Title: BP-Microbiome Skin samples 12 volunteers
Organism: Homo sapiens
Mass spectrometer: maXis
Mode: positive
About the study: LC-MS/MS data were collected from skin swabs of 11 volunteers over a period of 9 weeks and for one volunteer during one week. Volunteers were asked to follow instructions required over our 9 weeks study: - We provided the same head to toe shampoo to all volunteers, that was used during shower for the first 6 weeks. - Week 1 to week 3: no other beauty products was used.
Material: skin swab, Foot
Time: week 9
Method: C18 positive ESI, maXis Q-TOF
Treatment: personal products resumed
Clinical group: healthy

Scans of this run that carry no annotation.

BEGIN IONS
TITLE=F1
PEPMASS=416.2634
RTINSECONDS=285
99.0431 100
101.0573 47
121.0979 45
133.1028 50
140.0651 46
179.0756 53
207.1385 62
211.1348 83
212.1313 46
247.0843 48
312.0940 48
344.2283 48
345.2729 46
365.2238 68
END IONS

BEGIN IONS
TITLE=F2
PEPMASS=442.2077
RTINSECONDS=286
114.0883 48
129.0891 52
156.0754 51
173.0826 54
174.9971 50
204.0762 54
211.0903 52
227.1336 58
283.1574 100
379.1939 50
397.2138 47
401.1379 47
408.2019 48
440.2508 60
END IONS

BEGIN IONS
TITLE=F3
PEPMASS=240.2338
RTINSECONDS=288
95.0521 48
105.0361 46
121.0674 33
129.0224 25
131.9997 59
161.1299 36
163.0760 59
176.1007 28
178.0954 38
217.1172 21
220.9330 50
222.1076 27
227.0588 44
240.2330 100
END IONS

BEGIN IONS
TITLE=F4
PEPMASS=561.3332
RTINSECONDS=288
125.0966 52
169.0785 49
211.1857 54
266.9353 50
325.9910 50
365.2837 58
415.2834 50
505.3205 76
508.3996 53
525.3199 53
559.2435 100
559.3277 53
559.3799 51
561.3376 96
END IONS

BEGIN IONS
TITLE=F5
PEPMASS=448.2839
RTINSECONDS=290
95.0851 49
97.0667 51
124.1224 44
133.1028 44
219.1695 52
227.1307 67
227.1846 56
245.1450 100
259.1749 60
271.1547 42
367.2164 52
405.1094 55
411.2711 44
413.2482 44
END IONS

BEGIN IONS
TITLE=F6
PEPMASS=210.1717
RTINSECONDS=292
100.0995 80
105.0326 40
121.1023 24
138.1308 81
149.0593 100
151.9775 34
153.0872 35
182.0943 31
195.1212 35
200.1311 37
200.2154 13
END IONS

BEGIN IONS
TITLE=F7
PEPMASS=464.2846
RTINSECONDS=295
105.0692 77
112.0822 78
115.0693 87
127.0362 85
139.0764 80
174.0464 93
215.1256 77
265.1066 80
276.8704 81
332.1031 94
338.2646 78
427.2336 94
427.2624 88
431.3813 100
END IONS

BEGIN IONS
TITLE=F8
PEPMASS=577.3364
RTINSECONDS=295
105.0692 76
125.0941 86
141.0550 77
153.0971 89
173.1323 72
189.1084 85
287.1420 99
355.2659 84
356.1957 76
400.2068 72
447.2545 74
514.2297 97
561.3232 72
577.3282 100
END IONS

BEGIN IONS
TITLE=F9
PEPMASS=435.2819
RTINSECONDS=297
107.0859 78
119.0796 85
126.0589 100
165.1262 78
187.1207 100
207.1318 69
276.2455 93
345.2100 61
354.2398 69
374.2243 69
377.2955 64
418.1887 62
433.2246 68
433.2599 89
END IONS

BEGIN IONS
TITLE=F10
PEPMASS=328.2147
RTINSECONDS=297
99.0430 46
117.0739 54
125.0965 56
133.0844 51
135.1125 53
183.1016 100
267.1691 61
275.2123 74
279.1375 52
295.1932 85
295.2287 47
311.1920 52
311.2218 49
328.2127 47
END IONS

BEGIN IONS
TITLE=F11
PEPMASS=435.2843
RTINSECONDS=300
93.0472 13
95.0851 17
97.1059 14
137.0978 12
139.0500 29
212.0909 12
227.1367 14
248.0822 12
274.2207 14
275.1630 13
276.1994 12
283.1575 12
287.1859 12
435.2834 100
END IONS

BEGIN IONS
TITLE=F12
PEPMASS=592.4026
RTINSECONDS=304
159.1200 46
187.1235 43
189.1057 41
224.1535 43
227.1273 100
241.1459 43
245.1399 74
399.2321 70
417.2486 41
490.7957 43
522.3526 42
537.3324 55
539.3657 53
558.4774 41
END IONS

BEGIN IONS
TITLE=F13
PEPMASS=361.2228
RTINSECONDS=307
92.0603 32
105.0360 41
121.0652 39
122.1030 33
129.0902 73
135.0456 32
157.1053 35
163.0761 100
163.1017 32
178.1698 33
187.0855 32
189.1112 62
211.1395 38
259.0918 37
END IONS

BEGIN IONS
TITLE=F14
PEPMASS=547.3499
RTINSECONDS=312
99.0549 76
121.0366 78
138.1074 68
189.1247 68
208.1057 91
359.2372 75
365.1618 63
387.2413 64
431.9800 64
456.8072 72
479.3247 66
490.2187 79
509.3409 100
545.3427 70
END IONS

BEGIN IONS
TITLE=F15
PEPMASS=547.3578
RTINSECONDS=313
101.0581 100
110.0979 85
171.1135 81
173.1165 85
293.2066 84
355.2544 78
389.0389 83
391.2074 78
406.1579 81
444.2628 84
498.4838 91
503.2085 85
529.2953 80
547.3594 83
END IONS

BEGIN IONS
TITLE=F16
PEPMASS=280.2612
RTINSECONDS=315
105.0305 77
113.0587 71
133.0661 100
135.0779 68
163.0788 100
167.0322 78
220.9329 52
233.1378 56
239.1496 55
247.1687 84
251.1286 58
262.2530 60
263.2390 51
264.0944 99
END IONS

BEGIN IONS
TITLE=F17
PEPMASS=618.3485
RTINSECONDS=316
105.0693 54
155.1455 59
179.1076 46
189.1030 48
228.1415 66
248.9471 45
291.1918 92
294.2767 47
300.2713 48
307.1956 62
391.9698 57
413.2171 76
583.3141 100
599.3179 48
END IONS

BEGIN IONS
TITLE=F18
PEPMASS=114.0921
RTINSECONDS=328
97.0315 1
114.0924 100
END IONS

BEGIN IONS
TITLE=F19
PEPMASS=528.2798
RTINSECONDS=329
120.0873 49
129.0899 74
135.1182 46
145.0997 51
161.1022 46
161.1350 57
175.0034 58
187.1181 51
221.0867 61
277.2213 48
365.1660 46
407.1628 73
493.2440 100
510.4323 55
END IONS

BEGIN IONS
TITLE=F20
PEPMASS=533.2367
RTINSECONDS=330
141.0928 42
155.1010 31
180.1201 33
244.2025 33
309.3015 42
337.2031 35
344.0257 30
345.2177 30
363.2199 31
404.7895 39
503.1378 29
515.0462 36
517.3250 43
533.2399 100
END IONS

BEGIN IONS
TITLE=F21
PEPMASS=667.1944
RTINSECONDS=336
137.0964 10
173.0590 9
176.9220 12
247.1686 11
249.1478 13
328.6559 13
337.1059 28
353.0793 100
353.1510 13
354.0846 9
355.0850 20
365.2379 10
406.0339 10
463.3183 10
END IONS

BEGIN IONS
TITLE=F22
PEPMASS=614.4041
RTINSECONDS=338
187.1180 6
219.1694 8
245.1445 6
252.2697 15
264.2664 10
282.2792 100
282.3301 7
283.2823 29
284.2949 10
300.2906 78
301.2943 16
358.2508 7
462.1765 7
611.3484 6
END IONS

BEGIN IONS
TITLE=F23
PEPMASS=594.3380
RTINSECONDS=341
111.1203 15
217.0497 14
237.1126 17
282.2883 16
289.1429 14
311.1207 21
329.2039 16
337.1054 100
338.1099 31
339.2478 15
356.0756 17
368.2492 17
539.3312 15
592.6011 14
END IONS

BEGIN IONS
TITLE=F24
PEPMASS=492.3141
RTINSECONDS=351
95.0831 52
155.1058 48
215.1334 60
243.1593 83
244.1661 100
283.0402 46
301.2050 72
338.9192 49
389.2379 63
432.2588 48
439.2907 53
457.2708 90
475.2805 81
490.3522 54
END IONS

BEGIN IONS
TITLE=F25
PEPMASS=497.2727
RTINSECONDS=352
113.0988 42
163.1092 31
167.1041 27
169.1275 26
173.1349 26
173.1532 26
233.1134 27
309.1754 25
330.2182 34
381.1590 25
445.2734 30
445.7979 34
461.2922 32
497.2737 100
END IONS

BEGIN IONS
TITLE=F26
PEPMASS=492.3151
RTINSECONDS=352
111.0449 48
111.0784 43
129.0607 42
157.0903 67
177.1600 42
229.1483 51
241.1458 45
243.1611 76
256.1179 42
315.1744 56
359.2147 44
457.2735 95
475.2854 68
490.3565 100
END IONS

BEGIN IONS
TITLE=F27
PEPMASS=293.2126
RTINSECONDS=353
96.0938 94
156.9881 39
165.1287 58
167.1118 69
177.1548 87
214.9199 58
226.9492 75
227.0946 20
249.2200 70
250.9332 77
259.2067 65
277.1714 75
277.2177 100
293.2082 70
END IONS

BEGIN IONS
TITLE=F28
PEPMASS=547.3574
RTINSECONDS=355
90.0533 55
99.0430 50
167.1066 55
223.1366 53
227.1365 56
240.2281 51
274.1875 50
292.1625 53
329.2038 56
361.2293 51
387.1943 56
414.8051 56
526.9943 96
547.3567 100
END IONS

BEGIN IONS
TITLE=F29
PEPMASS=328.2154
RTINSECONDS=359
113.1305 45
117.0695 34
129.0990 46
141.1304 82
163.0685 27
230.1875 37
231.2331 100
232.2309 26
237.1890 24
248.2576 72
249.0378 40
291.2288 42
311.2164 28
326.3301 44
END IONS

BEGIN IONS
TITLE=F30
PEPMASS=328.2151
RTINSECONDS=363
119.0828 39
144.1147 39
168.1156 56
169.1921 42
203.1458 40
220.1151 38
231.2324 100
233.0345 43
248.2594 67
255.1263 33
263.2099 50
273.1846 47
277.2177 42
326.2331 33
END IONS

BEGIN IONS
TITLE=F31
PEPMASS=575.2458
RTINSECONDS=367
105.0692 32
119.0872 24
161.0996 25
175.1312 24
230.1365 24
246.1415 24
266.1758 29
365.1398 39
373.1984 31
399.2569 26
417.2625 26
572.3602 31
573.4204 25
575.2465 100
END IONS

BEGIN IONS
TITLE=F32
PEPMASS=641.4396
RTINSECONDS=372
137.1346 100
155.1478 55
171.1344 53
191.1119 51
230.1605 53
269.2200 65
313.1764 57
379.1782 53
427.1922 54
436.3406 61
573.1734 61
623.4372 56
626.4473 55
641.4355 91
END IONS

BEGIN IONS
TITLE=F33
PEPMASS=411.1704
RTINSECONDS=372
191.1449 40
207.1032 45
223.1336 53
237.2962 59
259.1490 43
279.1838 42
287.1991 50
331.2159 65
332.2333 43
349.2388 45
375.2825 40
378.8686 40
393.1653 70
411.1734 100
END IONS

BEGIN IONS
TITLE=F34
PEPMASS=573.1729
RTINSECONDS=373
125.0920 10
133.0912 12
188.1118 10
194.1468 11
195.1036 10
211.1797 11
261.0663 9
277.2143 9
281.1370 9
327.2553 9
364.3190 10
469.2936 11
570.3977 10
573.1754 100
END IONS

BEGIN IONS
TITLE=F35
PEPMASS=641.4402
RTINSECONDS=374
91.0597 65
95.0869 51
121.1132 55
137.0697 66
173.1165 60
193.1288 69
240.1866 54
261.1595 55
268.3042 55
269.2950 59
304.1866 52
338.1365 57
366.1363 100
423.1874 57
END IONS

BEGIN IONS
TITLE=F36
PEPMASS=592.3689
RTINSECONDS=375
129.0957 43
193.0457 75
215.1236 73
343.2134 60
385.0967 49
429.2492 94
431.2490 53
518.3489 47
557.3297 81
558.3268 49
575.3370 55
576.3577 84
577.1335 100
578.1373 63
END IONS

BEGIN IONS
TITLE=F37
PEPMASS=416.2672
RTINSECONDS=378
89.0694 5
133.0857 12
151.0973 38
152.0967 5
173.1742 7
217.2080 5
293.0163 8
319.2860 100
320.2842 22
323.3225 8
336.3105 29
397.2218 5
401.2415 5
414.2267 6
END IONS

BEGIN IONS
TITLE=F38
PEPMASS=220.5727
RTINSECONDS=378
105.0328 100
131.0080 25
160.9937 21
163.0763 34
179.0018 31
189.8527 22
197.0145 49
200.1423 21
209.0659 75
210.0979 25
211.0614 25
215.0235 40
218.0350 25
218.0673 24
END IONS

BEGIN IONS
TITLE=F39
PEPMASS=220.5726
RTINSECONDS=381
105.0343 91
106.0373 24
135.0594 18
160.9962 22
163.0762 25
163.9914 25
179.0038 26
180.0079 32
197.0133 100
198.0218 29
209.0590 33
210.0605 9
215.0223 26
218.0937 50
END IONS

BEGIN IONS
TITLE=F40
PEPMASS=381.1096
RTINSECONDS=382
125.0899 39
147.9317 45
161.1046 55
177.1098 56
193.0627 54
229.1243 39
241.1613 50
278.1221 43
298.2114 52
300.2161 45
363.3010 37
366.2759 37
375.2403 39
381.1066 100
END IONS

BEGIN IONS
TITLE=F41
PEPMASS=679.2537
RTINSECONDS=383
89.0619 16
129.0893 15
142.9454 14
144.1148 14
147.1085 18
229.8140 15
334.2441 13
337.1077 20
349.1819 23
365.1369 100
366.1365 19
399.8372 13
453.3261 15
677.3902 14
END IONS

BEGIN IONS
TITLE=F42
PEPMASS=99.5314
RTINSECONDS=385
80.9931 52
88.0237 100
88.5243 49
90.5237 50
99.5318 43
END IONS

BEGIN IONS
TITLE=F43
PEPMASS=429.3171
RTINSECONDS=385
129.0517 70
152.1050 61
160.9886 78
178.9746 94
264.1204 100
310.2461 69
318.2631 63
337.2016 75
371.1544 73
376.2963 73
387.1673 73
392.1746 58
415.3158 75
427.2995 83
END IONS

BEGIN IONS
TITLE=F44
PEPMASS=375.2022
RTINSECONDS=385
113.0926 52
113.9207 49
119.0916 55
129.0201 48
139.0037 53
157.0156 44
157.0483 56
178.0609 51
185.0781 100
217.0306 80
231.1292 45
259.1525 49
273.0974 55
297.2442 44
END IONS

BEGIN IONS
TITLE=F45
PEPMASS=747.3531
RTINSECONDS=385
155.1059 16
185.0788 14
215.1416 14
223.0656 15
227.1284 16
365.1376 23
365.2229 16
383.2052 15
407.2729 16
515.1946 16
639.3757 14
729.3952 17
745.4817 14
747.3533 100
END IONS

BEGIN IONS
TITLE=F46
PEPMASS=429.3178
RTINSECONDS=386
89.0619 41
103.0515 39
156.1697 28
199.0722 29
269.1516 28
297.2063 33
309.2732 63
333.8659 29
335.2840 36
367.2390 29
376.2922 37
389.1371 29
412.2988 29
429.3239 100
END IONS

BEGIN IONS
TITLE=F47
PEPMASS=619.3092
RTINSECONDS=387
127.1101 5
175.0680 5
273.0695 5
333.2160 5
335.1406 5
337.0987 5
353.2191 5
395.2825 5
458.7638 5
499.3528 21
500.3724 8
516.3322 5
540.3518 6
619.3094 100
END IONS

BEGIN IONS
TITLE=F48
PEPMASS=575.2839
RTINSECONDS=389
109.0823 7
133.0843 7
155.1106 8
227.1308 7
339.1680 7
415.2869 9
455.3337 23
458.8658 9
471.3283 8
495.3853 13
496.3928 10
558.2889 8
560.3481 8
575.2850 100
END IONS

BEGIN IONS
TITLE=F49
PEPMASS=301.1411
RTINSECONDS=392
85.0996 17
90.0524 23
116.0437 27
169.1611 24
194.1330 9
196.1185 18
198.0161 25
211.2029 19
232.2916 4
247.2405 20
265.2126 21
283.2643 16
283.3011 11
301.1443 100
END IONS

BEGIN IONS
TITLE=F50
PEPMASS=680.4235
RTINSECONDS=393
133.0858 58
178.1244 22
192.1136 25
209.1221 24
227.1335 25
228.1293 20
257.2516 22
365.1384 21
381.2249 22
381.2792 24
383.2046 40
469.2592 21
600.4672 100
601.3534 23
END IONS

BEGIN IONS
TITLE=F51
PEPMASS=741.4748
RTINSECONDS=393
89.0600 19
133.0876 20
177.1110 60
297.1685 19
369.2493 20
373.2032 70
383.2035 24
427.2128 21
453.2537 18
555.2074 21
627.4765 22
644.4946 100
645.4981 79
649.4584 34
END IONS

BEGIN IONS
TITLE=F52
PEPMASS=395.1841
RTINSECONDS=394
93.0643 21
94.0738 18
95.0481 23
129.0945 23
157.0976 25
162.1381 22
213.0383 18
239.1309 20
337.1099 17
347.8631 19
377.3069 18
393.1746 18
393.2929 20
395.1844 100
END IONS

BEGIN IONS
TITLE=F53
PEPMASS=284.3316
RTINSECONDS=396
79.0529 18
95.0889 21
112.1221 14
121.1040 16
122.1085 15
123.1123 13
129.0901 13
163.1473 13
178.1696 14
184.1198 14
219.2194 16
265.2619 15
266.2554 18
284.3305 100
END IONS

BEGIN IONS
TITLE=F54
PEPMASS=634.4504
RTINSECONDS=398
90.0608 28
127.0809 47
133.0912 27
137.0977 33
146.0950 32
221.1418 32
269.1254 28
271.1642 35
286.3238 29
291.2425 33
295.2081 29
329.1605 31
367.1131 28
634.4471 100
END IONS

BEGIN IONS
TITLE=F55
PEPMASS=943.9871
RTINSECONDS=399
173.0982 41
178.1271 54
228.1502 43
272.1832 49
345.2357 41
417.1566 41
440.7335 49
447.0199 51
502.2858 43
638.2043 42
827.3979 41
941.5117 41
942.2010 48
943.9905 100
END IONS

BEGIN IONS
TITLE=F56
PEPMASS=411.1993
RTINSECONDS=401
89.0637 17
125.0587 13
133.0862 13
151.0953 31
165.0929 13
168.1439 12
181.0843 14
209.1202 13
271.1598 13
303.2270 13
333.2955 31
333.3007 25
369.1514 14
411.1989 100
END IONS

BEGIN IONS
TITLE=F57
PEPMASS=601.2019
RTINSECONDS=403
89.0575 14
133.0867 29
151.1038 14
177.1094 19
234.0839 15
239.1648 15
257.1847 17
302.0581 15
327.9210 16
374.2281 14
381.0945 18
479.1728 25
515.9258 16
601.2060 100
END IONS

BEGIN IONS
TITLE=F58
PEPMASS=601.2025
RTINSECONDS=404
113.1347 10
149.0639 11
177.1127 11
177.1388 10
197.1136 11
209.1479 11
233.0797 37
277.1812 12
302.2654 11
344.1174 10
381.0942 22
382.1064 12
479.1701 16
601.2029 100
END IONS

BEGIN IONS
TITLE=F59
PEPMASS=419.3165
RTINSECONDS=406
85.1022 49
87.0435 47
89.0617 100
102.0696 57
113.1389 45
131.0742 49
133.0831 49
221.1427 46
254.1441 48
318.1949 49
318.6849 51
319.1997 46
403.2465 46
410.8083 73
END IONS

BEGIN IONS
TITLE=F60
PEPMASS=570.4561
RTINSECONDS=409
89.0581 43
133.0864 24
173.1296 21
182.1559 22
213.2184 21
261.1562 26
337.1977 27
371.1967 25
488.3611 39
553.4285 52
553.4850 22
554.4327 25
566.6907 22
570.4534 100
END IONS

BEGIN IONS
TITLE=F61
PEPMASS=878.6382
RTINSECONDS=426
133.0853 51
158.0883 21
159.1072 18
177.1140 28
179.1259 18
183.2108 23
258.8449 20
341.2065 18
425.2104 32
427.1303 18
471.2306 23
533.3273 18
876.5662 20
878.6358 100
END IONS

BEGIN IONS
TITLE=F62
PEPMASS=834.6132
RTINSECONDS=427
89.0595 18
97.0917 9
117.0923 9
133.0865 16
175.0980 10
177.1113 19
178.1154 9
227.2399 10
271.2747 9
315.2448 12
371.2764 9
583.3505 10
817.5950 15
834.6121 100
END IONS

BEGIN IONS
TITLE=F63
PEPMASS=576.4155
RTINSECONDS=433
89.0618 7
99.0410 8
141.1694 7
151.0989 8
241.2537 7
253.1961 7
284.1817 7
413.3245 8
479.3972 14
496.4164 39
496.4547 8
524.8546 8
573.4641 13
576.4152 100
END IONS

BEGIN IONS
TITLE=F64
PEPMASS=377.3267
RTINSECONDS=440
87.0472 60
89.0637 53
90.0608 32
133.0851 41
137.1349 39
195.1205 80
209.1249 40
227.0436 54
244.0717 31
279.1905 65
319.1109 43
363.9472 36
375.2747 46
377.3319 100
END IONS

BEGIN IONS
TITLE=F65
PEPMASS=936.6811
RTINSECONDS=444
89.0594 82
133.0853 40
161.0974 53
251.0653 53
269.2459 91
304.8178 47
311.2023 47
331.2157 41
371.2381 53
427.2742 42
444.2836 50
736.5198 40
745.9045 45
936.6802 100
END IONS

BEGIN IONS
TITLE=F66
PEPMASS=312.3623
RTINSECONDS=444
99.0449 10
99.1181 13
117.0889 14
128.0756 9
141.1256 13
149.0216 13
153.0920 15
161.0995 14
192.2016 9
243.9412 14
265.1354 13
296.2952 10
297.2780 15
312.3632 100
END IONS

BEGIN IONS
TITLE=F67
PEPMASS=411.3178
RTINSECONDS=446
86.1094 57
89.0627 66
109.1072 59
117.0911 54
133.0864 65
188.1036 62
216.9208 66
296.1880 53
296.6873 59
307.1855 83
352.7783 53
396.3582 56
402.8053 100
403.3061 61
END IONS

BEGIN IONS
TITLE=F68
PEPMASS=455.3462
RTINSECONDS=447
121.1011 36
131.0739 44
133.0848 100
139.1161 38
149.1382 35
151.0965 37
158.1059 39
177.1103 64
204.9261 44
263.1970 35
349.2104 51
351.2603 34
407.3410 41
447.3311 46
END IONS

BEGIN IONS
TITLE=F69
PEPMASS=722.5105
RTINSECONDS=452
139.0224 21
216.9297 23
221.1368 22
246.1384 21
286.2399 21
345.2323 17
363.2841 28
405.3373 18
413.9151 24
579.5594 21
637.3464 18
649.4683 25
718.5225 18
722.5106 100
END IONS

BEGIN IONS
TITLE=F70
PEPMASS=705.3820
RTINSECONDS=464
134.0977 9
227.1335 8
265.1032 8
285.1310 8
308.1311 8
425.3290 8
475.0994 8
544.3147 9
585.4341 19
586.4357 14
625.4924 8
662.8347 8
703.8625 9
705.3802 100
END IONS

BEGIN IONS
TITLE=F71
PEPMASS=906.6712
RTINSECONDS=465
117.0954 20
131.0944 18
133.0867 26
142.1715 19
177.1155 32
221.1416 30
255.2691 20
343.3311 20
465.0185 18
584.6959 17
695.2134 21
752.4016 20
904.4857 18
906.6726 100
END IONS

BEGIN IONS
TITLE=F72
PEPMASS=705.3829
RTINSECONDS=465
113.0629 9
177.1150 5
187.1424 7
196.9518 6
239.0818 6
268.2456 6
479.1332 6
513.3732 5
513.4408 6
585.4260 10
605.4699 6
666.5452 6
688.4995 10
705.3815 100
END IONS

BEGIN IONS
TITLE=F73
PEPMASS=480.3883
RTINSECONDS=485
89.0581 99
102.0690 78
126.1012 50
133.0847 55
135.0893 52
171.1005 69
177.1123 49
239.1525 73
255.1769 51
435.3665 74
463.2795 58
463.4014 85
464.3864 49
480.3932 100
END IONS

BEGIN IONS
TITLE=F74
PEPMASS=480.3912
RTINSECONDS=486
85.0574 46
107.0859 46
117.0932 48
161.0894 53
161.1222 48
163.1523 48
170.1994 50
208.8864 48
240.1711 44
363.4202 63
411.1933 44
436.3830 50
443.3925 52
480.3959 100
END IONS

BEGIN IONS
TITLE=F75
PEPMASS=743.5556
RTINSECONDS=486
115.1122 62
117.0929 63
124.0802 79
149.0945 59
173.1563 97
199.1534 76
221.1426 68
231.1939 65
250.2031 100
262.1981 73
298.7366 60
301.2121 81
337.8075 68
443.8355 60
END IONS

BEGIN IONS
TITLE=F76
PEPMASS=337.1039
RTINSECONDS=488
142.9524 15
170.9628 14
187.1424 19
318.2415 19
319.2885 18
322.3221 20
328.6558 2
335.2949 16
337.1055 100
END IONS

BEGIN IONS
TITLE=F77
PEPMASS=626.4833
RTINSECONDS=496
86.0965 19
89.0660 23
114.1371 20
133.0843 19
187.1233 24
191.9069 19
205.0991 21
211.2403 21
249.1790 20
301.2155 20
405.3490 21
447.3688 20
592.3975 22
626.4857 100
END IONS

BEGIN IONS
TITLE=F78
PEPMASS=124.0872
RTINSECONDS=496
107.0653 35
124.0872 100
END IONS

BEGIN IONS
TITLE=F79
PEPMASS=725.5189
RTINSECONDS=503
89.0562 23
117.0911 21
144.0765 20
155.0984 26
161.0819 23
177.1113 46
210.1151 22
301.2088 21
334.2801 26
347.1740 26
661.3973 21
665.9860 24
723.8914 25
725.5159 100
END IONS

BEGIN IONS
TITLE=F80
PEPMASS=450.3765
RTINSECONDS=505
85.1143 44
89.0580 50
119.0806 53
141.1658 50
147.0793 55
155.1106 61
195.1325 47
216.9236 45
324.2628 52
407.3325 50
411.7618 50
433.3679 100
434.3434 68
450.3766 52
END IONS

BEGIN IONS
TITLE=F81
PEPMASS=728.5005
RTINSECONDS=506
127.1504 33
187.1044 28
255.1231 31
299.2582 32
337.0992 29
400.3220 37
507.3689 28
526.6736 26
713.6267 28
717.0189 26
725.5258 43
726.0231 47
726.5051 68
728.4914 100
END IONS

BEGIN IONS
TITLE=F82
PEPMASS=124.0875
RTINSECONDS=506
105.9493 25
124.0866 100
END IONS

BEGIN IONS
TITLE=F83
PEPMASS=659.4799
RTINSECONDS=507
102.0691 38
133.0856 64
155.1030 31
177.1117 50
229.1394 30
254.1398 31
313.2732 36
333.1926 32
399.8042 32
650.9644 100
651.4677 100
653.4575 38
657.4823 33
659.4803 89
END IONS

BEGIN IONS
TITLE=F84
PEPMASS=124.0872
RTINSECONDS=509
107.0571 35
124.0897 100
END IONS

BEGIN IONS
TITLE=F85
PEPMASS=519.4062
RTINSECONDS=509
97.1039 22
115.1115 100
117.0914 23
133.0844 27
162.9137 24
173.1541 50
177.1071 22
204.1557 24
215.1677 22
231.2022 24
251.1915 22
272.1947 41
311.2988 23
513.8689 24
END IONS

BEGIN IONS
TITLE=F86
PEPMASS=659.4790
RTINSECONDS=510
115.1206 72
124.0959 54
125.1367 78
139.0718 55
146.0928 58
177.1116 65
229.7839 52
283.2684 52
342.1956 63
358.2775 54
650.9678 65
657.4484 66
657.5387 100
659.4811 95
END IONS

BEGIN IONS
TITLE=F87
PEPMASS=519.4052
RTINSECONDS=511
101.0993 16
115.1127 100
117.0909 42
173.1540 78
174.1574 18
175.1323 22
185.1337 30
214.1564 22
231.1971 22
233.1771 33
243.1763 22
269.7185 17
289.2369 22
405.3174 19
END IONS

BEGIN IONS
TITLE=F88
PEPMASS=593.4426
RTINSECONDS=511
133.0859 75
177.1143 37
199.1283 23
215.1270 21
243.2062 28
295.6970 22
317.7029 24
378.3119 28
402.7999 22
458.7877 22
461.2572 23
584.9324 100
585.4315 44
593.4433 65
END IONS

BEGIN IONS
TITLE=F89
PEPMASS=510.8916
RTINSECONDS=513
76.0767 45
81.0335 42
115.1133 90
115.1311 53
116.1165 53
117.0898 54
173.1528 100
175.1318 64
191.1669 44
214.1599 47
231.1949 52
291.0898 57
291.2197 73
424.3292 49
END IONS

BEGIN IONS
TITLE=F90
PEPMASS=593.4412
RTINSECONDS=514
89.0619 47
133.0834 39
140.0698 37
161.1198 36
166.0932 46
264.9545 40
267.1789 40
355.7906 42
398.3799 36
458.0192 40
584.9272 81
585.4312 100
590.4739 40
593.4339 58
END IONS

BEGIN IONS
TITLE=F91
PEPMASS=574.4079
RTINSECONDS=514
89.0616 100
131.0762 34
133.0879 43
177.1133 57
243.1523 44
294.7099 39
355.7981 43
527.9977 34
562.9081 59
563.4175 61
565.3895 78
565.8868 38
572.4173 46
574.4034 48
END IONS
